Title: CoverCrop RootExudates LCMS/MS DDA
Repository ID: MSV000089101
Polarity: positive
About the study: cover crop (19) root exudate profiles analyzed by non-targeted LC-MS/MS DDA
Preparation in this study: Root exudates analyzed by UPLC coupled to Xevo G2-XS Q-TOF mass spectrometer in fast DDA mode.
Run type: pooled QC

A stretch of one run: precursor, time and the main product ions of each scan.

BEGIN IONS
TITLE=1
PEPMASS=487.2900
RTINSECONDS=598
365.1470 100
383.1570 4
406.1738 3
END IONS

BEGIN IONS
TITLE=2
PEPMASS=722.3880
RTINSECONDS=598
232.1366 32
273.1457 27
304.2622 24
356.2882 24
372.1646 23
388.1490 40
400.1667 24
413.2102 23
523.7305 27
530.0144 24
548.3028 69
548.8057 25
581.4211 30
640.0491 23
681.3051 100
681.3350 100
681.3664 27
686.4211 25
END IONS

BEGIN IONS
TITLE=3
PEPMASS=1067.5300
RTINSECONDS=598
129.0571 6
259.0371 5
524.8282 5
719.3148 10
719.3507 35
720.3178 5
721.6744 7
735.3022 5
742.9312 7
785.7492 7
847.0549 5
856.1323 21
862.2278 5
905.3673 6
945.9681 6
968.1823 9
1031.8870 6
1067.5350 100
END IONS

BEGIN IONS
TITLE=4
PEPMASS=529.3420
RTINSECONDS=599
206.0463 100
207.0456 4
324.3272 73
325.3286 9
365.1460 54
366.1525 11
369.3842 6
391.3693 44
392.3728 7
406.1730 15
END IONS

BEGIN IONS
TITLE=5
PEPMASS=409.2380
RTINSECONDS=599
92.0622 14
109.0285 11
113.1290 9
133.0840 22
159.1158 12
169.0683 15
210.0362 11
219.1243 10
268.2723 10
276.1540 13
317.1624 13
337.2032 100
355.2158 10
369.1762 10
371.1779 10
373.2813 11
392.3549 12
409.2352 55
END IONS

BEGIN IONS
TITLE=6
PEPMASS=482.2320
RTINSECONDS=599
89.0585 5
137.1329 5
168.0739 4
227.2022 100
228.2059 6
279.2198 4
292.0156 6
303.2029 4
325.3292 5
332.1975 8
339.0931 5
342.0879 4
354.2859 5
366.1823 4
384.2087 4
446.2740 4
447.2830 4
465.3371 3
END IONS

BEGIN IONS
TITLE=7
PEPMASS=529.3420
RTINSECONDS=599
206.0464 100
324.3277 68
325.3280 8
365.1469 44
366.1490 7
369.3921 4
391.3582 12
391.3728 16
391.3854 4
392.3707 5
406.1734 10
407.1824 3
END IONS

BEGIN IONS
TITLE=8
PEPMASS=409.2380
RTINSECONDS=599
71.0815 23
89.0562 30
101.0650 25
119.0854 22
159.1251 20
216.1746 21
239.1550 24
257.1569 22
276.1325 20
285.0981 23
305.2354 24
317.1978 20
321.1583 28
337.1863 36
337.2000 33
337.2178 100
375.7500 21
388.7969 21
END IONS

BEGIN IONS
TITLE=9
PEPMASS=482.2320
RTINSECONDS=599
139.0667 7
227.1231 7
227.2001 100
228.2007 6
228.2118 10
257.1558 6
271.2479 8
283.2058 6
320.7561 11
327.1599 6
363.2745 7
373.1759 12
395.2113 10
421.3277 11
429.2904 6
443.2107 6
447.2681 6
460.6785 12
END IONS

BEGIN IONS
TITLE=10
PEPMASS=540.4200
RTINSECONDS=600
102.0765 67
116.0565 27
129.0908 17
137.0818 16
233.0705 19
237.1241 20
264.0638 18
282.2487 19
291.1288 27
299.2337 20
314.6909 31
327.1317 17
387.1454 24
495.2484 18
499.2496 18
500.3031 100
508.7545 17
522.4614 46
END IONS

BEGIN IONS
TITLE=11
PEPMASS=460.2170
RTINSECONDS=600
133.0896 12
226.0915 7
244.1790 8
245.1524 8
287.0574 8
290.1726 8
311.1698 25
315.0959 7
324.3352 9
370.2514 10
378.1932 26
390.1701 43
419.2148 100
419.2327 67
420.1763 9
420.1906 15
420.2071 14
420.2345 38
END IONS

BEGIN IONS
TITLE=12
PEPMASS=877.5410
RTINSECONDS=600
144.0660 9
206.0470 16
283.2223 10
324.3274 18
371.1715 15
529.2742 11
529.3658 100
530.3732 37
530.3969 10
558.2690 12
570.3022 12
703.4191 10
704.3784 14
734.7251 22
793.2734 10
795.3953 12
836.4987 18
838.3281 15
END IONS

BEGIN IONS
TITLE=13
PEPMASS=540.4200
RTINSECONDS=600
130.0609 50
154.8366 58
171.0971 53
172.1388 53
195.7707 81
218.0500 48
232.0626 100
256.1027 63
365.6761 47
395.3756 84
412.2757 60
446.8305 84
476.4559 79
481.9259 65
493.3308 63
500.3401 65
523.3279 63
523.4490 60
END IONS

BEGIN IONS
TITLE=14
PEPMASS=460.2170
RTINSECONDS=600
69.0367 14
97.0925 10
145.1017 7
149.0259 9
170.0971 7
197.1301 7
277.1824 8
281.1932 8
288.1236 9
292.0862 10
348.8426 16
378.1757 20
401.3001 11
419.1955 9
419.2267 100
420.2154 20
420.2338 44
460.2208 13
END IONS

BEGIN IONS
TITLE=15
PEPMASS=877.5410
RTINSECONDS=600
175.1273 16
235.1338 23
391.3668 27
517.3558 18
529.2781 29
529.3499 63
529.3713 100
530.3738 64
550.3306 17
612.4268 26
619.4099 17
706.3759 26
735.6855 28
736.3238 17
755.0007 23
786.1008 19
792.1654 22
793.2969 21
END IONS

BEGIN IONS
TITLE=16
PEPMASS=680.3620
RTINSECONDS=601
73.0346 52
155.1121 48
388.2927 29
389.3160 62
434.1569 29
505.7904 100
553.3524 29
567.2490 31
582.3116 32
662.3749 35
662.5087 47
END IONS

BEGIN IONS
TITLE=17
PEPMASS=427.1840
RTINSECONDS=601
100.1132 17
119.0823 18
121.0697 28
164.9343 29
174.1242 17
206.2016 26
222.1237 21
225.0949 19
267.1770 19
298.2644 24
310.0803 21
311.3039 21
324.3324 100
346.2565 45
346.2678 66
346.3575 39
387.1462 21
409.2957 20
END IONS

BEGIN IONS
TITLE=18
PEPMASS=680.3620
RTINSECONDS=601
233.1187 100
425.7328 97
451.2742 55
618.1534 80
END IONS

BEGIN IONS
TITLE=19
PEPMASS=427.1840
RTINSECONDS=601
109.1019 14
117.0681 15
122.1046 12
123.1150 12
147.1247 15
151.0777 19
153.0947 12
203.1526 18
210.0915 14
212.2401 15
220.9976 19
272.1092 20
288.7621 22
324.3291 100
325.3182 13
335.1954 24
387.2075 18
400.1746 16
END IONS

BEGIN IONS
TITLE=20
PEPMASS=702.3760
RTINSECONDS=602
105.0710 29
146.0917 22
225.1275 24
227.1996 100
227.2086 70
355.1226 23
355.1874 22
359.2800 23
392.7217 29
475.8087 23
520.5264 62
558.2595 34
660.0913 23
685.4805 27
END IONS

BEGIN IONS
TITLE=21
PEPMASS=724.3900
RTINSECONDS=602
61.0443 81
121.0577 46
133.0893 81
227.1314 42
264.2180 90
277.1407 51
310.1380 42
371.1654 64
435.2653 44
441.3037 52
477.3662 46
479.2883 64
550.4906 52
576.3989 44
614.9883 49
672.3267 44
679.4163 47
707.4112 100
END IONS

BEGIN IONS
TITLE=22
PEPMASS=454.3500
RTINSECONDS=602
89.0598 26
95.0886 3
123.1186 8
133.0855 21
133.0946 7
134.0890 4
137.1390 7
147.0884 5
155.1842 5
173.1290 4
177.1102 6
185.1042 5
228.0660 4
371.1660 40
372.1642 100
372.1805 23
373.1647 53
374.1721 9
END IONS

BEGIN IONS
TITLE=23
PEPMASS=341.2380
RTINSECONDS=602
93.0689 27
94.0713 32
125.0444 27
131.0838 27
131.0924 27
133.0797 28
207.1108 27
209.0075 25
221.1272 49
234.0677 26
243.1975 55
253.1087 25
265.1948 25
278.1292 28
300.2343 100
301.2312 26
309.1773 27
324.3613 26
END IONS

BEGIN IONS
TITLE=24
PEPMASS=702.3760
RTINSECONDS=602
133.0843 20
156.0743 9
208.1452 11
227.1983 100
227.2103 15
371.1588 13
415.3307 14
434.9506 11
506.2078 10
535.3029 9
631.2744 11
639.3535 8
663.9473 16
687.1469 13
END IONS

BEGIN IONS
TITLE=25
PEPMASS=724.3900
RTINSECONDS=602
210.0984 76
243.1537 48
310.1431 45
313.2880 45
315.1459 83
371.1663 81
371.1763 48
381.1713 48
441.9077 45
496.3542 51
542.8181 57
551.4521 45
553.9745 72
570.7836 63
610.3637 62
626.4426 52
642.9623 51
643.2504 100
END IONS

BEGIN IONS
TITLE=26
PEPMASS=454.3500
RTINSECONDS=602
57.0698 4
85.1030 13
89.0591 19
97.0983 6
105.0759 5
125.0966 7
133.0850 23
133.0926 7
177.1192 6
220.1503 4
284.1859 4
323.1844 4
333.1410 5
371.1592 9
371.1747 13
372.1684 100
373.1590 31
381.0663 4
END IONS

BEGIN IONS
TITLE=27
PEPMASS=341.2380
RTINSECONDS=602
94.0698 68
108.0917 62
109.1034 43
135.1109 32
143.0845 33
157.0974 32
173.1333 35
187.1551 42
197.1432 45
203.0955 36
228.1888 35
239.1036 31
267.1146 53
300.2265 100
301.0846 33
324.1852 32
327.1697 38
341.2367 52
END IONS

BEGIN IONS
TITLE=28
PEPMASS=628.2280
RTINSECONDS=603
268.2959 35
268.3083 51
269.3003 23
294.2593 14
359.3655 19
486.3707 17
486.3879 19
487.3849 58
516.2900 43
517.2811 16
518.2736 100
519.2933 31
544.1513 11
546.9869 11
549.3948 11
571.4379 15
584.0262 16
586.3822 16
END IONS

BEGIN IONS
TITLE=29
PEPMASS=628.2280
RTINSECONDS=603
173.1395 69
205.0735 57
238.1952 38
268.2996 60
269.2969 43
275.2524 37
328.7090 74
453.2296 46
485.3793 48
487.3778 44
488.7476 36
516.2723 53
516.2928 55
518.2764 100
581.4186 38
587.2512 40
613.2668 37
618.0734 51
END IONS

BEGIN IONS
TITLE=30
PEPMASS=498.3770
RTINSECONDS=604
57.0724 14
85.1040 26
89.0592 100
89.0657 41
133.0858 83
133.0931 22
155.1756 14
155.1839 16
177.0942 9
177.1128 23
199.2084 16
283.1703 9
283.1894 9
377.1983 8
377.2118 17
379.2466 13
419.2910 11
458.3327 18
END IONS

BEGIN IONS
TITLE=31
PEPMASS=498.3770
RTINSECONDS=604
71.0909 8
89.0602 100
97.1019 7
100.1139 7
133.0876 91
155.1845 8
170.0555 24
177.1190 14
199.2129 23
221.1449 8
264.0475 10
287.1469 12
289.2567 8
327.2080 8
419.2781 7
458.3216 8
458.3432 13
481.3773 14
END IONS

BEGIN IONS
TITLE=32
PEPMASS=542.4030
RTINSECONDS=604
87.0458 9
89.0591 38
89.0660 31
89.0709 11
117.0888 9
132.0844 17
133.0875 100
134.0869 8
155.1817 16
175.0949 9
178.1219 21
243.2425 12
258.1302 9
371.1659 8
424.3730 8
463.3078 55
481.2935 16
482.3419 10
END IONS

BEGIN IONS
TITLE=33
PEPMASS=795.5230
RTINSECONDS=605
205.1002 1
250.1396 1
253.1353 1
261.1670 1
301.2257 1
481.0615 1
564.6182 1
596.7617 1
599.3124 1
681.0189 1
713.3182 16
714.3264 5
721.3384 1
731.3537 2
775.0414 1
786.0130 1
787.3771 1
795.5155 100
END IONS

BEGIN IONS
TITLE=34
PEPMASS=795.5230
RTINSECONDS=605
89.0637 11
177.1121 4
222.1526 6
253.1478 9
371.1689 13
455.3387 5
477.2494 6
511.0181 12
543.0936 7
549.2271 10
566.7911 11
624.1769 5
713.2921 7
713.3313 100
714.3071 26
714.3288 58
714.3550 12
758.4065 8
END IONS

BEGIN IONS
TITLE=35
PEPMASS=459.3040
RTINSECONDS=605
155.1158 53
184.0764 53
185.1003 60
198.8077 55
216.1479 100
230.1416 51
241.2045 53
249.1574 64
337.1274 47
358.1573 72
358.1753 100
359.1663 45
371.1833 51
418.7359 68
420.1581 47
420.2501 62
430.3064 55
441.3238 60
END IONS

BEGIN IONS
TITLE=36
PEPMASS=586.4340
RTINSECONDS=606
57.0692 13
89.0614 56
89.0680 8
99.1137 8
99.1221 8
133.0860 100
177.1068 22
177.1160 31
199.2057 8
238.9180 7
259.1867 9
287.1655 10
287.2562 8
347.9289 7
445.0949 11
452.2356 11
525.3946 8
526.3162 8
END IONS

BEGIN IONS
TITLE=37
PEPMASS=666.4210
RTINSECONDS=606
184.0752 100
185.0830 6
END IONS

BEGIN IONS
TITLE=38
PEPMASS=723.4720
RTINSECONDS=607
310.2019 66
381.2715 78
406.3589 60
486.5134 58
527.8146 98
551.3415 62
554.8286 70
570.7596 58
606.0557 78
620.2946 54
625.0782 70
677.3240 54
677.4181 100
683.2891 52
685.1252 56
704.5152 56
END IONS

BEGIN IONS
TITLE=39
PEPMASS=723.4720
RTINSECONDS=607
210.0803 78
391.2761 80
556.2792 88
638.0681 68
679.0326 100
END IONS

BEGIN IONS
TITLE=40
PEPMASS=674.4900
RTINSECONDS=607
89.0578 17
117.0886 12
133.0897 100
177.1153 72
206.1574 12
243.2258 13
243.2420 12
265.1665 13
287.2533 18
351.0328 10
375.2329 12
503.3150 12
541.8288 17
583.8104 12
614.2800 10
657.4209 11
657.4787 25
666.4579 10
END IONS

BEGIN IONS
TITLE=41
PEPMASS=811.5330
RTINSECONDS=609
86.1057 2
201.1157 1
390.1913 1
403.1108 1
465.0928 1
467.3782 1
467.4940 1
486.6736 1
521.0477 1
647.3242 1
648.9045 1
730.3189 3
731.3069 4
754.3521 1
766.8688 1
770.3052 1
795.7752 1
811.5434 100
END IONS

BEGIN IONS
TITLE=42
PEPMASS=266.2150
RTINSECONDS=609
81.0690 26
98.9812 43
98.9881 100
110.1033 20
122.0197 31
137.1293 26
145.1073 16
149.1028 18
156.8905 15
175.1522 18
182.1570 16
184.0366 26
195.0879 23
195.1081 15
208.1160 15
225.1598 16
246.0560 20
252.0983 23
END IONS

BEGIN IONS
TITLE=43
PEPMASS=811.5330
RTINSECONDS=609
133.0891 1
210.0902 2
242.1823 1
366.1707 1
414.2548 2
429.1765 1
464.2281 2
495.3642 3
525.2689 2
541.6954 2
576.2886 3
630.4112 1
731.2651 3
731.2916 4
757.8757 7
765.6611 1
767.2117 2
811.5441 100
END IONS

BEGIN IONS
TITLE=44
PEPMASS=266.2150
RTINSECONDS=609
80.9795 52
81.0742 41
95.0891 42
98.9824 85
98.9912 75
105.0717 33
111.0809 59
126.0902 36
142.1362 38
143.0912 84
152.1093 47
183.1188 42
196.0916 33
196.1113 40
223.0035 41
224.2004 36
250.1559 49
251.1668 100
END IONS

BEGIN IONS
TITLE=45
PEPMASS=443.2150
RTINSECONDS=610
55.0553 57
113.0641 52
165.1118 52
169.0854 57
178.9683 57
183.1004 55
189.1659 55
212.1034 50
223.1698 75
243.2082 73
291.1084 50
316.1979 52
335.0085 48
337.2316 55
344.8220 50
361.2755 86
376.1797 48
385.1730 100
END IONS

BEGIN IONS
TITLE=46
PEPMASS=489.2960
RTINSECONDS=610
80.9467 15
255.7443 19
261.2117 15
269.0903 24
279.0974 21
347.1278 16
365.1630 15
366.1474 100
367.1439 71
408.1819 24
408.2147 43
410.6522 17
431.4091 24
449.2290 28
458.9294 15
471.3664 73
472.3231 31
475.1249 15
END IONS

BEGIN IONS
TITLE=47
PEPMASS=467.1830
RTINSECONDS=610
89.0626 39
151.1542 25
169.1679 26
198.9597 22
198.9691 59
229.2005 34
233.1406 18
242.9530 22
242.9643 18
311.0887 100
311.1054 88
355.0685 26
355.0795 79
356.0933 34
356.3742 17
361.1871 38
367.1677 18
385.1855 29
END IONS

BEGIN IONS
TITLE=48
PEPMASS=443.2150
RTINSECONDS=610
107.0963 97
119.0841 100
127.1085 63
173.1316 47
183.0369 58
246.1387 44
261.1949 56
277.0934 47
293.1433 44
317.1700 47
317.2894 58
332.1233 53
359.1983 46
388.1852 49
395.2434 58
402.9792 46
403.2571 75
443.2121 71
END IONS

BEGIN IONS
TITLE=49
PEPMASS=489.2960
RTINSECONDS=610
60.0844 14
141.1309 16
165.1674 21
230.1596 15
295.1780 54
309.1797 29
365.1524 20
366.1466 100
367.1567 22
368.1490 18
388.2286 20
408.2140 14
431.2582 18
444.2378 30
461.7785 14
462.3774 16
471.3077 23
472.3414 36
END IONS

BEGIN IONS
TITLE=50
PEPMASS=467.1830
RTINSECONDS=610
89.0628 22
111.1220 15
129.0535 27
161.0438 18
198.9613 26
198.9699 70
242.9545 41
283.1649 16
305.2518 21
311.1004 53
330.1706 17
355.0742 100
355.0957 39
385.1825 43
409.2721 15
422.2388 15
426.7643 17
427.2903 28
END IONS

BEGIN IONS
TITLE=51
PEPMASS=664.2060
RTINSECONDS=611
84.0819 8
134.0921 9
344.3109 70
345.3144 20
346.3074 11
417.1676 9
419.2361 18
440.2690 12
442.2864 18
469.7993 14
519.3666 9
542.1647 11
544.2260 13
552.2452 33
552.2645 22
554.2552 100
607.6498 10
647.4744 10
END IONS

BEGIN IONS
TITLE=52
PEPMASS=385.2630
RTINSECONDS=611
55.0567 27
107.0900 67
122.0207 28
123.0473 29
129.1130 26
169.1058 55
171.1172 25
173.0742 70
193.1371 30
215.1463 34
239.1599 29
282.2885 31
304.3020 36
320.3093 32
345.1278 39
345.1476 62
368.3230 37
385.2641 100
END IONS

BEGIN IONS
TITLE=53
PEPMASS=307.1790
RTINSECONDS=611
69.0703 37
91.0569 40
109.1019 40
139.0407 74
140.8967 37
157.1021 44
163.0625 59
165.0713 55
171.0897 44
177.0718 100
191.0966 87
197.0883 74
205.1054 64
223.1043 67
258.2318 62
264.1829 44
265.2573 47
292.1975 39
END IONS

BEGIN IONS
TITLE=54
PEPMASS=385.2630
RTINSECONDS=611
79.0552 34
107.0861 34
121.0967 34
129.1038 72
130.0805 42
138.0569 32
140.9841 34
174.0499 32
231.1063 45
271.2088 34
273.1879 46
282.2843 100
304.3035 68
326.2053 51
342.2896 45
345.1212 43
345.1326 63
345.2403 40
END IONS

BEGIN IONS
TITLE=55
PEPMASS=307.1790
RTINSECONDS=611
98.9875 39
116.0681 38
137.0963 31
149.0451 48
151.0634 31
158.1168 60
163.0632 38
191.0798 36
205.1077 100
221.0815 38
225.1401 57
237.1232 39
237.1395 38
251.1341 56
252.0608 36
266.2520 63
279.1809 38
279.2075 43
END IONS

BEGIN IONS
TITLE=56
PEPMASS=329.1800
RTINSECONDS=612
171.0800 6
187.1126 100
188.1185 11
199.1111 7
213.1228 6
213.1339 8
227.1414 9
289.1996 4
END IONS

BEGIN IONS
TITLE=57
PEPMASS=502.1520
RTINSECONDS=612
89.0620 35
133.0892 28
177.1095 60
194.0526 28
247.2068 32
289.2599 38
291.2379 100
292.2358 51
344.2681 46
345.1782 32
374.1475 36
379.1624 52
380.1147 59
414.1626 30
421.3379 33
441.3393 30
443.2144 41
462.3208 46
END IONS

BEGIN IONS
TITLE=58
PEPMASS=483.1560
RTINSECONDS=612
67.0557 25
89.0602 31
131.0837 37
226.2454 28
243.1440 48
275.7077 30
288.2309 100
291.9442 77
319.9298 29
336.2617 28
385.3259 36
388.3468 28
392.2635 28
423.2934 54
442.2988 29
443.2311 34
443.2780 53
461.3919 30
END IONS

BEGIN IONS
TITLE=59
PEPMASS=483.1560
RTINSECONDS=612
181.0157 66
257.2271 50
260.1685 41
285.0876 38
287.0918 40
307.1862 57
362.3572 55
371.0426 41
376.3383 38
379.2910 57
382.3738 38
390.2891 100
401.1701 67
419.2525 38
423.3682 79
442.2346 45
443.2354 41
483.1548 55
END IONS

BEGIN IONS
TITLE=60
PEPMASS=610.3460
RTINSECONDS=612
117.0933 37
118.0652 66
125.0970 42
129.0918 36
199.1243 51
303.2004 35
364.1994 45
371.1639 45
371.1812 40
409.2300 36
429.2327 100
430.3351 96
437.2217 59
469.2354 65
487.2807 66
495.2981 40
555.5301 45
569.2655 45
END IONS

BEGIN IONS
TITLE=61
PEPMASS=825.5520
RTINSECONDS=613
113.0594 4
119.0780 3
119.0909 6
484.8220 4
485.7856 3
518.2350 3
551.8368 3
597.3140 2
635.3890 3
647.6411 4
655.0348 3
667.5515 2
707.9341 3
719.8199 2
745.2823 3
762.0786 4
765.9196 3
825.5583 100
END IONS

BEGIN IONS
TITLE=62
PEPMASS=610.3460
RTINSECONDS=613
148.0702 8
208.1201 7
325.1410 8
377.1737 11
394.2708 8
427.2571 8
430.3377 10
437.2443 16
451.2599 17
469.2232 7
469.2801 7
505.0717 10
529.3203 10
533.3185 7
534.3216 7
562.7394 8
603.4926 7
610.3505 100
END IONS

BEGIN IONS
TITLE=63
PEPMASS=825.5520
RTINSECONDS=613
151.0980 7
216.1305 3
283.1086 3
365.8456 3
446.9884 3
468.2096 3
471.6904 3
479.2680 3
627.8113 6
640.4792 9
684.3551 3
725.3707 3
734.2343 3
743.9301 3
785.3208 5
807.4485 4
809.4631 3
825.5580 100
END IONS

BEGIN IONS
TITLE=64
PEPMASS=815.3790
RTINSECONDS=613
416.3770 3
457.1746 3
467.1563 5
467.2038 100
467.2209 34
468.2022 11
468.2228 6
522.0988 3
692.3444 4
733.2837 5
733.3041 6
736.8688 7
815.3804 82
END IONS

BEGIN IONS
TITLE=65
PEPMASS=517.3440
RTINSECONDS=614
209.0675 57
264.1696 60
291.1982 57
328.0680 75
337.2117 75
359.1675 68
385.9053 100
389.2729 62
395.1208 60
403.1767 57
453.1369 60
457.3369 88
460.3083 78
473.3603 70
476.3955 75
477.1763 65
478.2563 60
486.8444 65
END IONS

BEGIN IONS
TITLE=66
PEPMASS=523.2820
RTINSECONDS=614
86.1020 16
104.1048 18
125.1314 27
184.0717 33
184.0859 26
215.1104 14
296.1840 17
315.0929 14
323.1993 20
347.2539 16
379.1895 20
379.3351 17
383.2137 29
421.2916 15
437.3270 76
473.3171 26
483.1902 100
483.2110 34
END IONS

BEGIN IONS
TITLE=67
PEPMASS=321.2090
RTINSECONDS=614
105.0763 65
107.0838 55
123.1176 32
147.1163 43
159.1161 28
163.1507 28
172.1122 46
187.1106 32
187.1521 41
215.1161 100
215.1815 28
248.2191 47
269.2342 34
280.2626 60
303.1729 27
306.2237 31
307.1271 27
307.2373 27
END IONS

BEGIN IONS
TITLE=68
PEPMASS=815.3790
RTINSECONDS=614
387.1307 4
467.2069 100
468.2153 16
576.7576 3
632.1175 3
733.2968 10
734.2634 3
734.2837 6
759.0521 5
785.9012 3
815.3793 87
END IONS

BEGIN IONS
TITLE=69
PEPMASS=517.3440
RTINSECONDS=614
89.0626 51
151.0749 44
205.0960 61
244.1561 86
255.0178 51
272.1960 68
289.1707 72
297.1649 56
305.0710 49
305.2000 42
318.7591 49
356.1976 54
382.3505 100
436.1575 47
457.1691 63
457.3279 65
457.3536 60
458.3291 74
END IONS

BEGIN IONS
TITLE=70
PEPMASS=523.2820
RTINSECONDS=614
104.1041 47
184.0634 38
184.0778 58
244.1366 37
291.1632 39
312.2012 32
317.1521 50
321.1361 28
327.2269 44
336.1687 38
350.1697 50
351.2028 43
375.2057 28
396.1835 46
483.1612 100
483.1902 50
488.3706 40
506.3660 75
END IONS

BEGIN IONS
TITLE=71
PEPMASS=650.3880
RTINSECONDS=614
171.1041 5
509.3857 100
510.3941 20
END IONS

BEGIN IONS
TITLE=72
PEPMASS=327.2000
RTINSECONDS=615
101.0627 59
107.0850 54
134.0676 64
145.1006 56
147.0813 51
151.0752 54
200.1515 77
204.0945 62
209.1377 59
212.1787 64
214.0977 100
226.8783 92
241.1976 72
242.1043 74
280.9456 56
286.2519 97
299.2668 72
310.0959 92
END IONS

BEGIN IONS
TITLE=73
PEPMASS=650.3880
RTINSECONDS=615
125.1020 11
171.1035 14
179.1772 5
183.1576 10
227.1274 5
267.2411 7
276.1644 5
321.2832 5
371.1780 7
409.9964 6
509.3789 100
509.4013 81
510.3726 14
510.3910 52
511.3884 6
565.3898 5
606.4214 6
633.3785 5
END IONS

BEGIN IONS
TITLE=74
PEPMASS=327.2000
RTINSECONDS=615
101.0626 57
110.1004 53
128.0595 47
152.0563 75
168.0636 53
199.1345 47
213.0132 57
217.8874 99
238.0662 47
238.0889 49
249.0990 55
257.9467 47
267.1219 47
272.0286 57
285.1542 49
295.1660 75
311.0898 51
311.1782 100
END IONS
